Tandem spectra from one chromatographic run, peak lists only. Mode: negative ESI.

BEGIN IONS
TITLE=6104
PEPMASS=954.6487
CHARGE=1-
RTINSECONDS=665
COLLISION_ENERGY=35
227.0230 4
236.1407 3
236.9482 4
353.8550 5
362.2998 4
408.1953 4
776.5530 6
777.5425 37
819.5797 20
909.6457 100
END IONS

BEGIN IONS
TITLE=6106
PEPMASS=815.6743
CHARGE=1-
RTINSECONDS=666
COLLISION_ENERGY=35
116.0331 71
148.0594 73
149.8716 91
240.2123 77
241.9834 76
352.8357 89
594.7524 83
794.2188 87
808.5916 91
815.6783 100
END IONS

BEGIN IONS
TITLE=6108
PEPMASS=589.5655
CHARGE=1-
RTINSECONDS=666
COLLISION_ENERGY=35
112.9850 100
116.0820 58
246.8473 58
248.9594 98
263.0639 59
316.9452 89
343.1662 53
411.2146 52
432.2816 55
468.9993 52
END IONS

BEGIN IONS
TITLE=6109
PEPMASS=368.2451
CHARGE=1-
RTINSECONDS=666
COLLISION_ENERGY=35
73.0707 27
77.0976 31
79.9868 27
179.8279 31
224.0762 47
251.1514 28
264.0350 32
296.0975 59
324.0917 100
END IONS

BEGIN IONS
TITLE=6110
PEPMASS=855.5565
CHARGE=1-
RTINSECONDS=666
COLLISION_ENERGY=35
178.8531 78
202.0126 84
215.7993 91
235.9291 82
295.0807 90
345.3285 88
376.1151 85
518.5205 83
593.0738 89
812.8201 100
END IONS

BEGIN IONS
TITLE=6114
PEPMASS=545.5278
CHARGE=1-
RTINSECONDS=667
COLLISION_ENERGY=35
164.8684 8
221.0347 8
250.7768 7
362.2826 8
367.9289 7
369.9811 7
459.0377 7
481.2976 22
499.3079 34
545.5284 100
END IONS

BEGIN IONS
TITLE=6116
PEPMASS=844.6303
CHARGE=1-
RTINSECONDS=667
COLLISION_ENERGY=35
92.8607 38
103.1177 52
105.0409 46
126.8308 67
158.9857 59
163.9536 65
286.9674 78
399.0470 87
412.0059 100
686.5020 81
END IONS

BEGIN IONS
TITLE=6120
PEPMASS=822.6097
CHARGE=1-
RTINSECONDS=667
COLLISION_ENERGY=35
100.8645 45
102.9589 53
117.0204 49
144.1770 52
166.9365 64
191.8980 70
208.8112 82
218.8294 72
536.2913 87
728.4600 100
END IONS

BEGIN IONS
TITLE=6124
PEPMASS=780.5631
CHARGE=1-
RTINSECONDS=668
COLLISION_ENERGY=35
86.0270 30
125.0762 67
244.1585 81
244.7856 82
305.2069 86
340.7815 82
387.2073 94
460.4254 84
716.6263 100
732.0635 90
END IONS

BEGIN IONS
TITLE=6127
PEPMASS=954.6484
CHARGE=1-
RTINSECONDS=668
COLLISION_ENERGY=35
339.0994 3
601.3396 4
776.5415 4
777.5424 34
798.5594 4
819.5814 19
891.6275 4
904.9140 4
909.6452 100
923.4047 3
END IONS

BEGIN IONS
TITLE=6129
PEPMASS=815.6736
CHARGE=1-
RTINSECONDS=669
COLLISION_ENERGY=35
128.1549 63
142.0483 77
154.1286 63
163.8387 75
164.0648 71
190.9017 70
228.2488 78
424.1525 93
460.2276 100
703.4971 89
END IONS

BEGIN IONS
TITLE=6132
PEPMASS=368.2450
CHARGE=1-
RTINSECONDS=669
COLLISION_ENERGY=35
69.0580 24
71.9702 25
139.8452 29
199.0445 37
220.2135 27
224.0758 55
226.7411 25
296.0957 39
324.0913 100
324.2349 26
END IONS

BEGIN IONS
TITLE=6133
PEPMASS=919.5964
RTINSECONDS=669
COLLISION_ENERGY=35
100.9328 3
158.9746 2
325.7098 1
571.5759 1
609.5069 5
627.5183 2
741.5243 2
741.6039 100
759.6127 1
873.6992 39
END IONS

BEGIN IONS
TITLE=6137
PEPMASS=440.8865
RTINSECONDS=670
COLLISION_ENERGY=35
95.0039 12
112.1252 11
143.0190 11
146.9606 29
174.9551 100
304.9125 80
338.0238 12
341.9899 13
END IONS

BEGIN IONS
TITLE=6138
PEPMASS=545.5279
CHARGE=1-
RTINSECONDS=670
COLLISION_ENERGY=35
330.8959 28
354.8563 24
374.6863 26
411.2991 29
481.2988 100
499.3067 74
545.5261 68
END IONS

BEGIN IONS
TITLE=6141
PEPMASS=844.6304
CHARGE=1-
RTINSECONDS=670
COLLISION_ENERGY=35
240.2049 44
266.1564 43
389.7018 45
555.2487 39
595.8492 45
627.5173 100
668.7596 45
759.6205 53
792.4520 42
796.6354 47
END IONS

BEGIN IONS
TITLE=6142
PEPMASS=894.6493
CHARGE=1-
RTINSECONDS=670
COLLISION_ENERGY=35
125.9952 56
131.9460 66
132.8796 69
132.9046 63
134.9495 64
225.8677 100
255.8268 82
265.2255 74
331.9036 79
482.9904 88
END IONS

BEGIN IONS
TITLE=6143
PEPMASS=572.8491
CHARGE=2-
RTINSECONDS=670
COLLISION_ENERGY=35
147.3130 88
147.3218 39
164.9261 74
173.4019 100
173.4112 50
174.9550 83
232.9138 40
242.9411 50
300.9001 56
368.8868 45
END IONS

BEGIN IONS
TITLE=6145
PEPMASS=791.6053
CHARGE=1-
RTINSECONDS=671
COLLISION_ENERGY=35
245.9585 7
316.0366 8
321.3083 6
423.7250 7
510.4258 7
627.5179 30
655.5495 100
699.5580 11
745.3990 14
745.5997 75
END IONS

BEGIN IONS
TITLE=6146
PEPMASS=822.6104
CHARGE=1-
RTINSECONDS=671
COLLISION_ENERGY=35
104.8886 80
143.8350 64
160.8021 69
170.8571 82
199.0058 84
344.3047 88
351.6544 87
426.7477 88
429.9688 95
555.7906 100
END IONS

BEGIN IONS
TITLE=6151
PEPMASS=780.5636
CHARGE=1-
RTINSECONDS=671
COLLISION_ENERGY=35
119.1342 63
119.8370 57
143.1540 75
158.8833 80
230.2605 84
322.8951 99
338.7676 89
431.2727 100
549.0550 97
556.8765 95
END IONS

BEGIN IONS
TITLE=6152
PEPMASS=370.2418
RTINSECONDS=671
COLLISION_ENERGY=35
112.9849 54
147.3027 40
147.3113 100
147.3211 42
147.3302 33
147.3400 27
147.3474 23
173.4014 81
173.4107 49
185.2985 23
END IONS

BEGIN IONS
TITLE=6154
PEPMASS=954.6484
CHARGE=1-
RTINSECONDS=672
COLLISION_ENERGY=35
203.8507 4
687.4838 7
690.5060 5
776.5513 4
777.5440 37
802.5766 5
804.5846 5
819.5825 17
891.6252 4
909.6459 100
END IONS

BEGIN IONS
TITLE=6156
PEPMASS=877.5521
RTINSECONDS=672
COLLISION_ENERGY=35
100.9327 1
158.9743 2
609.5068 6
627.5173 6
699.4832 1
699.5569 100
741.6041 81
759.6164 2
815.6232 2
831.6535 73
END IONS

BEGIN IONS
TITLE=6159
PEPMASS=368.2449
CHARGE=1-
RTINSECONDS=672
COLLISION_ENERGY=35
85.0481 31
224.0758 81
264.9384 35
268.0654 37
296.0970 100
324.0914 90
END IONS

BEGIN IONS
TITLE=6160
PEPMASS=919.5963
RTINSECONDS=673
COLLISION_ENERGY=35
100.9327 3
158.9744 3
451.6731 1
604.8527 1
609.5062 2
627.5164 5
741.5261 3
741.6040 100
759.6181 1
873.7001 32
END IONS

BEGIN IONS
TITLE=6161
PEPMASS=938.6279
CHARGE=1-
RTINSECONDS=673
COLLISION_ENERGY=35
151.8479 6
163.8659 7
207.0209 7
359.6594 8
392.2162 9
395.7598 8
453.8455 9
573.1335 9
825.7985 8
892.6215 100
END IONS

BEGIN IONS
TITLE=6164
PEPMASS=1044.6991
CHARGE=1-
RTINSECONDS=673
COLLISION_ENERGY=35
134.9311 9
135.9882 10
151.0722 10
167.9113 10
444.0891 14
474.3889 13
657.0253 16
776.5479 40
866.5967 100
908.6415 72
END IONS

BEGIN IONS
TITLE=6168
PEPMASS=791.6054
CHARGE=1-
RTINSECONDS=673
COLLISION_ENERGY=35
361.9134 9
367.8295 8
376.1649 9
377.2246 10
388.0453 9
600.2540 8
627.5177 29
655.5496 100
699.5599 10
745.5992 62
END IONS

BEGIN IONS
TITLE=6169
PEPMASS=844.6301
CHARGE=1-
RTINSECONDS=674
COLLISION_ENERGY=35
93.1230 19
109.0033 25
129.1632 24
163.1878 30
203.1112 33
453.9845 33
495.4649 35
614.0606 42
627.5180 100
631.6565 45
END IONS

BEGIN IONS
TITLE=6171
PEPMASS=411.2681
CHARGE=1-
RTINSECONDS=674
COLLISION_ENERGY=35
78.9184 100
160.9764 71
165.1503 78
207.2073 88
225.2741 77
254.9697 76
292.1499 76
END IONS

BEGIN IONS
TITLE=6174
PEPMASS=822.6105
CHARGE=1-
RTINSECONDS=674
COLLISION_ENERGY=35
104.9015 74
106.0579 47
156.1151 71
166.8948 71
272.9224 94
409.3571 97
450.9757 98
717.1116 100
END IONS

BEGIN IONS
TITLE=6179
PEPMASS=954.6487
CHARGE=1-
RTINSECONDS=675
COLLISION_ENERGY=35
627.1676 5
644.8813 4
745.4728 5
777.5433 40
802.5712 9
819.5801 20
829.5917 5
891.6310 5
893.2778 6
909.6457 100
END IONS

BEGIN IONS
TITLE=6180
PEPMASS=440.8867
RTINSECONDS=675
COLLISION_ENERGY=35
86.0138 12
146.9604 22
163.8392 12
174.9551 100
181.1906 14
231.2806 11
238.7628 14
304.9127 82
399.3069 12
415.9828 12
END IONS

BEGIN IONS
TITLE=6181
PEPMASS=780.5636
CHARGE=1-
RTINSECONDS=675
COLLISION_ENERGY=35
96.0601 41
150.1896 61
280.0656 87
297.8354 96
306.1462 92
324.8115 85
394.4360 100
443.2913 86
485.7718 93
718.3188 93
END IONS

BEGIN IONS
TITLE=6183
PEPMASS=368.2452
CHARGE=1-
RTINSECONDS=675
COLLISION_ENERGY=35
87.0991 19
113.0170 18
137.1136 19
223.0811 26
224.0767 29
296.0968 32
324.0915 100
337.0368 18
364.6664 19
END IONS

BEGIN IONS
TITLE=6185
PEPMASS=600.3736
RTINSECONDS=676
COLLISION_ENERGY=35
87.9453 63
104.9762 76
117.0007 65
162.1317 66
178.2087 71
187.0676 64
360.2612 66
360.9483 73
509.7702 75
554.3665 100
END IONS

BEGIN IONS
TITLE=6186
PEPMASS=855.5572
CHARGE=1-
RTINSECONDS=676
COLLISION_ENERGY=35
139.8382 78
179.0683 83
420.1686 85
425.9295 89
460.4728 83
490.5505 87
599.9659 100
668.3105 81
680.2044 94
777.3084 95
END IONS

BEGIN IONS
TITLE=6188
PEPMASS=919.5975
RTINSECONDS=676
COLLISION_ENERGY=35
100.9328 4
115.9199 2
158.9743 2
264.2175 2
609.5057 4
627.5179 3
741.5248 3
741.6039 100
741.6824 3
873.6998 35
END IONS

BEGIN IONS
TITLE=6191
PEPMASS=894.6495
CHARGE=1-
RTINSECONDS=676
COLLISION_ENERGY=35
125.8623 60
142.0572 66
162.0717 58
202.1328 69
455.7200 78
460.0503 79
492.8036 72
499.2484 85
516.3639 80
848.6114 100
END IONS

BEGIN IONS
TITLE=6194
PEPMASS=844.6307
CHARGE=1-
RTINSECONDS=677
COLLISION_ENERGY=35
221.7420 73
260.0171 63
298.0252 66
389.2149 57
494.3049 62
564.6158 61
609.6501 58
627.5168 100
659.0776 65
730.8427 65
END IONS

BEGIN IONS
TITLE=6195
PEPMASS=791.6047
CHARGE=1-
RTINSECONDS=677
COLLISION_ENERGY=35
103.9036 5
124.9006 5
134.9794 5
137.0399 5
198.9927 6
299.7278 8
627.5168 32
655.5496 100
745.3953 10
745.5987 73
END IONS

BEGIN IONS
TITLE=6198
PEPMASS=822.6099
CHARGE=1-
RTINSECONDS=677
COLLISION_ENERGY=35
92.9762 48
104.8623 50
130.9589 57
133.8979 54
170.9329 72
304.1814 76
350.9820 67
409.4726 76
462.5009 77
732.6401 100
END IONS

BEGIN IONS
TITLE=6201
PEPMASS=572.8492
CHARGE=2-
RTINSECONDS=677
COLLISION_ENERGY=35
147.3101 49
147.3206 27
147.3305 27
164.9262 46
173.4050 100
174.9552 41
232.9132 27
242.9419 32
300.9009 47
368.8876 40
END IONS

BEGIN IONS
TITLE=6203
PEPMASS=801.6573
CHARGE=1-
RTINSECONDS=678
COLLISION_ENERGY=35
140.9163 21
147.8243 22
160.0468 23
222.1674 26
227.2004 100
263.2774 29
337.0875 36
377.2705 29
377.3770 33
462.3816 38
END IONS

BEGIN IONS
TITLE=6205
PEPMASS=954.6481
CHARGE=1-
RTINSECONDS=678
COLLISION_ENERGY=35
761.5027 7
776.5449 4
777.5430 36
802.5750 4
819.5811 18
867.3104 4
891.6337 7
909.6455 100
943.8488 4
943.9998 4
END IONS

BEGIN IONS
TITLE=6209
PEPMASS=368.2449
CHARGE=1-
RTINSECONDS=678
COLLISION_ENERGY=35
81.9735 38
137.0936 32
199.0444 44
224.0764 92
268.7603 35
296.0966 100
324.0916 67
END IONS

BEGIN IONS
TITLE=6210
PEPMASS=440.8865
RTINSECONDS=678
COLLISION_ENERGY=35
116.8611 11
142.9848 11
146.9605 16
174.9551 100
181.7823 11
278.7147 11
304.9121 79
END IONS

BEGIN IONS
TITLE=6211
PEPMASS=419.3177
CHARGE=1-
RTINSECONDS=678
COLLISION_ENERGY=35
89.0238 68
99.0864 28
181.9178 28
293.0325 31
350.9744 30
357.2810 100
361.6794 24
375.2738 39
407.7101 25
END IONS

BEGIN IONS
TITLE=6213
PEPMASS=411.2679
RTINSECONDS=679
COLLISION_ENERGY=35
70.9185 57
73.9072 56
78.9183 100
122.9498 51
139.0061 68
139.0385 53
248.7955 49
381.2910 56
394.8418 51
END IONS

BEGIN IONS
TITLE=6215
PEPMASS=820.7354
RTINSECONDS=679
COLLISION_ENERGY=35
118.9009 69
122.1182 54
225.1274 84
239.0159 74
240.0280 90
242.8610 83
255.2303 83
442.3016 87
673.2755 100
765.2309 100
END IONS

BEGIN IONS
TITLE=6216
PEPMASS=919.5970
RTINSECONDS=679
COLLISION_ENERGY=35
100.9330 2
115.9202 2
158.9747 2
292.1079 2
609.5070 5
627.5178 2
741.6046 100
741.6819 3
759.6094 2
873.7007 41
END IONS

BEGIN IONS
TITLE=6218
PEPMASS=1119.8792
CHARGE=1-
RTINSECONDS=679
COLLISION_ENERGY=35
281.2467 25
301.9771 9
451.1152 9
492.9919 10
508.6037 9
781.3112 12
919.0042 9
941.7797 100
1055.8735 16
1119.8724 27
END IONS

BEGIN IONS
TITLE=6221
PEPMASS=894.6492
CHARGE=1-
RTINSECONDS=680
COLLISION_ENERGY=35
168.1382 69
179.0661 69
186.8124 86
224.0000 97
353.8128 82
371.6790 80
472.4414 79
755.8746 100
833.6108 99
854.6402 80
END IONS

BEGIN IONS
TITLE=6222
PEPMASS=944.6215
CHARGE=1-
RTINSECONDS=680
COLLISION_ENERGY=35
100.9869 54
106.0187 50
133.0423 80
138.9446 74
419.8821 93
803.6372 100
908.6463 98
END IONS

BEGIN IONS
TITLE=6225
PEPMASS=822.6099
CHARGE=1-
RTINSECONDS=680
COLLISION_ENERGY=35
122.9741 59
155.8784 69
157.1528 65
182.8600 78
267.7198 84
283.1631 96
312.7970 92
402.6898 100
536.8494 96
744.7830 98
END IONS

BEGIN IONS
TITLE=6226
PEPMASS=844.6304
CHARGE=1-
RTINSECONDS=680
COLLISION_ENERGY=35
93.8871 50
125.8405 74
130.1421 63
141.9838 62
147.0860 78
180.8016 80
201.1536 89
285.9756 100
328.4094 86
370.9131 98
END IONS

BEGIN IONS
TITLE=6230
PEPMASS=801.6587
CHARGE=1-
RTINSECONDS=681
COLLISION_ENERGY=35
108.9263 13
168.8228 17
197.9506 17
227.2002 100
309.8336 18
353.6835 22
381.1755 21
523.9579 26
535.8110 19
657.3286 21
END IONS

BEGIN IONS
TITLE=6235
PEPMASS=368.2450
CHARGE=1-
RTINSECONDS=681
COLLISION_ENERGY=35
72.0589 35
104.9434 31
160.0537 32
224.0751 38
241.7923 32
276.9427 33
296.0964 43
324.0909 100
END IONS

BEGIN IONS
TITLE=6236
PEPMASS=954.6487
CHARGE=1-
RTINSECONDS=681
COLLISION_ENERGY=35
192.0613 4
214.9478 4
321.3613 4
339.6866 4
687.4779 4
776.5544 5
777.5446 42
802.5745 4
819.5790 21
909.6458 100
END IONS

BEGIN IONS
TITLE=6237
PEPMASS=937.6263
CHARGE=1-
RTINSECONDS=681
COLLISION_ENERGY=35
99.0964 4
119.0297 5
160.0666 6
187.0259 6
208.2300 7
315.3886 8
502.5128 8
760.5330 11
837.2039 8
892.6227 100
END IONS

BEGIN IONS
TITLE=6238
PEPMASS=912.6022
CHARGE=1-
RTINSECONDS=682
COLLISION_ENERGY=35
98.9810 3
262.9330 6
264.7790 7
305.9529 6
449.3307 6
535.0665 7
768.4256 6
776.5475 26
866.5958 100
END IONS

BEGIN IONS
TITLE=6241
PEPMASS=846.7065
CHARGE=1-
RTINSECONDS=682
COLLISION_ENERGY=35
177.8630 4
205.8078 4
376.3712 4
382.3691 4
447.3452 14
470.1073 4
548.1449 5
564.8548 4
611.1978 5
846.7067 100
END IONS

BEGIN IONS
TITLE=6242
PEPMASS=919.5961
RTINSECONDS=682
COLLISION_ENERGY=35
100.9328 3
115.9197 1
158.9746 3
411.7265 1
559.5142 1
609.5063 3
627.5161 2
741.6038 100
873.6997 27
873.7963 2
END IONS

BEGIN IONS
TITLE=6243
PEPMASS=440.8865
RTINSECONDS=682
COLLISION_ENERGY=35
80.9927 10
104.9157 11
146.9604 27
174.9551 100
211.9868 9
217.0592 10
278.6944 11
304.9124 77
341.0229 11
379.7679 12
END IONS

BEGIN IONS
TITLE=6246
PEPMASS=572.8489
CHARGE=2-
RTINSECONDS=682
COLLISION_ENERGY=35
164.9263 38
173.4055 100
174.9549 29
232.9134 26
242.9417 14
267.7978 10
300.9006 26
368.8858 11
526.3366 14
837.2985 13
END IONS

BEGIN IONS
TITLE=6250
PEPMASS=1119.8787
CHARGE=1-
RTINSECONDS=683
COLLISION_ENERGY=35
211.2555 9
213.2007 10
283.7860 9
314.3661 9
391.2529 9
857.3692 11
941.7795 100
960.7875 11
1055.8689 12
1119.8809 15
END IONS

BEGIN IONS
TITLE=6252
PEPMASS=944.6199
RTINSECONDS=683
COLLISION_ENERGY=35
105.0070 50
121.8736 51
129.1490 52
239.2499 70
280.0974 86
393.9035 77
490.2070 93
490.4510 79
654.4815 100
908.6412 98
END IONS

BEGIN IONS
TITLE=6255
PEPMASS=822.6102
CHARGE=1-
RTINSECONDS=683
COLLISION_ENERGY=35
196.0339 80
210.1827 99
258.9138 82
307.8286 84
386.7253 88
457.4362 83
562.5148 91
598.4929 95
628.2839 87
811.2399 100
END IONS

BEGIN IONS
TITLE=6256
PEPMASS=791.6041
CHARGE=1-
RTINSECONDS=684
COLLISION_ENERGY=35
185.8468 8
276.9236 9
288.1600 8
462.9752 9
627.5184 40
643.3955 9
655.5493 100
663.7667 9
745.3994 12
745.5999 64
END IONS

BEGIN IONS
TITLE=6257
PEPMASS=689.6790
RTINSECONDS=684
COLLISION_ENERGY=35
123.0793 8
227.2002 15
231.0526 7
255.2313 47
366.0648 8
436.0440 8
553.3377 16
634.0476 8
643.3851 13
689.6787 100
END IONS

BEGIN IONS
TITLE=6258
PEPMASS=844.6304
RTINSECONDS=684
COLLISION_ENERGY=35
225.8362 38
302.1898 40
317.8241 41
363.0662 41
425.9967 44
446.9032 44
461.5156 42
489.1981 41
490.1672 43
627.5190 100
END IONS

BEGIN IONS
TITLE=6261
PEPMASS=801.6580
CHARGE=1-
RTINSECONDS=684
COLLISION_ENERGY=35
104.8965 58
112.9847 53
146.9970 82
155.0252 74
243.9643 100
368.7791 95
END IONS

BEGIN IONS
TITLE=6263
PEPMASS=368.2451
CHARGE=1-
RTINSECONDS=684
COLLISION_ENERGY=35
74.8896 32
76.0125 31
76.0979 37
179.0623 39
183.0776 36
199.0446 59
219.8215 35
224.0763 69
296.0968 70
324.0924 100
END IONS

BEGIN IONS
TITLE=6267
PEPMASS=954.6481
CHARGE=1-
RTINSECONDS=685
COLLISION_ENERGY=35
332.8052 4
531.9138 5
687.4854 6
761.5056 5
776.5460 8
777.5426 41
802.5768 5
819.5809 17
891.6304 8
909.6462 100
END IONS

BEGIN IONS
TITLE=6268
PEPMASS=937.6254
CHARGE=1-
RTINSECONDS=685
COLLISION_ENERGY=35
129.9579 7
331.6785 9
333.9881 8
341.3766 8
411.1465 9
469.8880 8
760.5291 20
793.0262 10
876.5821 11
892.6234 100
END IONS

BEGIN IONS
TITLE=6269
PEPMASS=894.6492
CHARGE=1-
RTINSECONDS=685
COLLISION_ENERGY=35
104.8927 73
124.8829 64
154.9372 77
158.2048 82
283.7563 91
354.2751 100
414.2496 93
633.2255 96
673.6385 90
721.2296 89
END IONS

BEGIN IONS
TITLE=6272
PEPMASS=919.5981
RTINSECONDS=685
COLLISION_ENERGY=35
100.9328 3
115.9199 2
158.9749 2
527.9619 2
560.4661 1
609.5078 5
627.5162 3
741.5260 3
741.6039 100
873.7000 32
END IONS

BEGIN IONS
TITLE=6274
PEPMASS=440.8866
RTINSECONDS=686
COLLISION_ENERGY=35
95.1302 10
146.9604 29
174.9550 100
304.9124 70
362.8744 11
368.9167 11
422.2670 11
END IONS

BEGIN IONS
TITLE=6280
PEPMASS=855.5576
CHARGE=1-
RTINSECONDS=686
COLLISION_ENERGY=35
120.1630 80
160.9895 83
182.0268 71
183.8920 71
195.0171 78
232.2902 81
234.1886 92
270.0288 87
302.0681 100
570.9854 100
END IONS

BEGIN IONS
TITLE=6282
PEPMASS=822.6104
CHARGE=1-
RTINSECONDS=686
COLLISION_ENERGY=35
91.8851 43
94.1156 45
104.9025 52
263.1879 82
350.3806 93
368.0281 97
606.7173 92
634.9029 100
END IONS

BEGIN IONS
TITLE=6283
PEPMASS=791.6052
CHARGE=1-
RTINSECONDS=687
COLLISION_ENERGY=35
159.8434 7
247.1723 8
270.3241 7
430.9196 8
569.8829 7
627.5184 23
655.5491 100
699.2642 8
745.3954 12
745.5996 54
END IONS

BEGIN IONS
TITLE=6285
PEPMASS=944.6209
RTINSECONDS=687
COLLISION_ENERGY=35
137.8605 81
138.0695 79
179.0537 87
182.9294 84
189.1417 90
263.2061 96
363.8105 100
END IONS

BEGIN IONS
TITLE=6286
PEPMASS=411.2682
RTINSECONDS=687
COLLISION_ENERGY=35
73.0806 54
73.9351 47
78.9184 100
102.0523 64
169.1841 57
225.2161 55
292.8627 71
341.0323 53
381.7993 75
END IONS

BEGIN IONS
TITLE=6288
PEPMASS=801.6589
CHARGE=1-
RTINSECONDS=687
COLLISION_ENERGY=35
96.8632 53
104.0575 57
104.8798 63
106.8987 71
151.9884 65
234.9206 91
587.4902 91
706.0931 100
760.2438 98
END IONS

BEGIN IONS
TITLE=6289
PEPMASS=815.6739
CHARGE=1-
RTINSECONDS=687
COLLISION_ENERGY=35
114.3406 7
138.3396 7
142.6750 7
171.7307 9
173.4028 100
173.4121 21
185.0237 9
192.4730 8
241.2154 19
262.5653 9
END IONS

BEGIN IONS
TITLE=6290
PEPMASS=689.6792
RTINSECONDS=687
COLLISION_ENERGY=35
101.8554 9
153.9138 8
227.2004 15
238.9458 9
255.2310 42
392.3506 10
553.3389 14
629.1599 10
643.3856 11
689.6788 100
END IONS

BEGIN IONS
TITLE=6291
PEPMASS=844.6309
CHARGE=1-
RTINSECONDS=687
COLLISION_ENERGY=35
162.8545 55
212.9005 69
228.1749 66
237.2930 65
284.8780 72
305.1103 71
402.8121 85
557.7857 74
627.5181 100
815.1114 76
END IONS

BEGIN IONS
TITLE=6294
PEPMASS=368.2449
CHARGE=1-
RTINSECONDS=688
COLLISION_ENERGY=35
64.0233 49
180.9912 37
183.0493 39
219.0349 41
224.0760 92
296.0977 44
324.0913 100
END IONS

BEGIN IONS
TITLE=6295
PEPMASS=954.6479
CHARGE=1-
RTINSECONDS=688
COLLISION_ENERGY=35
170.1167 4
250.9982 4
282.2368 3
333.0191 4
418.8589 4
622.6970 4
776.5413 5
777.5413 41
819.5818 22
909.6462 100
END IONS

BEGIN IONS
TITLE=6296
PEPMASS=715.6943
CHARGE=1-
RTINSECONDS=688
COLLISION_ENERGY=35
145.9409 9
199.1702 18
227.2011 16
255.2332 25
287.8750 8
304.8844 8
323.8235 8
340.0730 8
604.2849 11
715.6996 100
END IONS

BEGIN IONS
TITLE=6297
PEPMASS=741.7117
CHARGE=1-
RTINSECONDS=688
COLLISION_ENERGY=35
150.0024 7
195.8698 10
208.8194 8
225.1846 9
227.1994 13
245.7826 8
255.2322 10
281.2464 14
553.1491 9
741.7092 100
END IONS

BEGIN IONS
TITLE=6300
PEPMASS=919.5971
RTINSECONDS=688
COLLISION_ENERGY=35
100.9328 2
115.9199 2
158.9745 2
239.2122 1
347.4017 1
609.5061 3
627.5177 2
741.5254 2
741.6040 100
873.6995 30
END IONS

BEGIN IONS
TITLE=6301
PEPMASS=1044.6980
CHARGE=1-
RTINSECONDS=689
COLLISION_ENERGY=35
207.0341 21
304.8311 25
307.0669 21
343.1211 21
405.2460 21
415.7799 25
777.5489 48
778.5286 25
867.5986 80
909.6463 100
END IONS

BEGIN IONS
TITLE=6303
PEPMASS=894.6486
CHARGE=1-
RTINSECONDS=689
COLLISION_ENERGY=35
115.9014 81
253.2235 83
270.9457 91
301.7524 86
344.1367 86
356.7174 92
421.4238 98
427.9270 91
640.7159 100
660.2866 90
END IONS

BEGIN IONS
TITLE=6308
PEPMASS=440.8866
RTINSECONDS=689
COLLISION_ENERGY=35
99.9354 11
146.9604 35
174.9551 100
254.9955 12
259.8532 11
304.9124 77
304.9310 15
336.1544 11
350.9171 10
END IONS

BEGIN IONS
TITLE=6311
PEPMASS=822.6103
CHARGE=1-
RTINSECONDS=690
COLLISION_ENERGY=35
107.9065 51
116.1490 63
149.9547 67
188.0439 94
219.1977 85
426.4013 80
430.4238 83
582.5148 84
613.7576 100
END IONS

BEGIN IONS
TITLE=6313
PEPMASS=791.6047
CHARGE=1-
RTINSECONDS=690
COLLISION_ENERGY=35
215.0626 12
264.0436 11
267.1223 11
443.9308 10
526.6879 12
627.5176 37
655.5487 100
699.5572 22
745.3979 12
745.5995 99
END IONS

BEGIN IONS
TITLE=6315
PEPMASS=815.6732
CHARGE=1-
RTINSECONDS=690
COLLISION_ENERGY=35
89.9528 14
130.9158 16
241.2162 100
347.1148 25
574.0408 24
END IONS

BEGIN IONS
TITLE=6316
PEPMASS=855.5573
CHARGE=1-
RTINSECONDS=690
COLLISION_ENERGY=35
123.9093 71
124.0765 68
147.8709 82
153.1212 75
197.2302 84
231.1980 91
523.5327 100
END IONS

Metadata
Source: Homo sapiens
Acquired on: Obitrap ID-X Tribrid
Run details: decomposition stage: Skeletonised; method: HILIC, negative ESI, metabolomics; material: tibial bone; clinical group: deceased body donor; time: 219 days post-mortem
Dataset: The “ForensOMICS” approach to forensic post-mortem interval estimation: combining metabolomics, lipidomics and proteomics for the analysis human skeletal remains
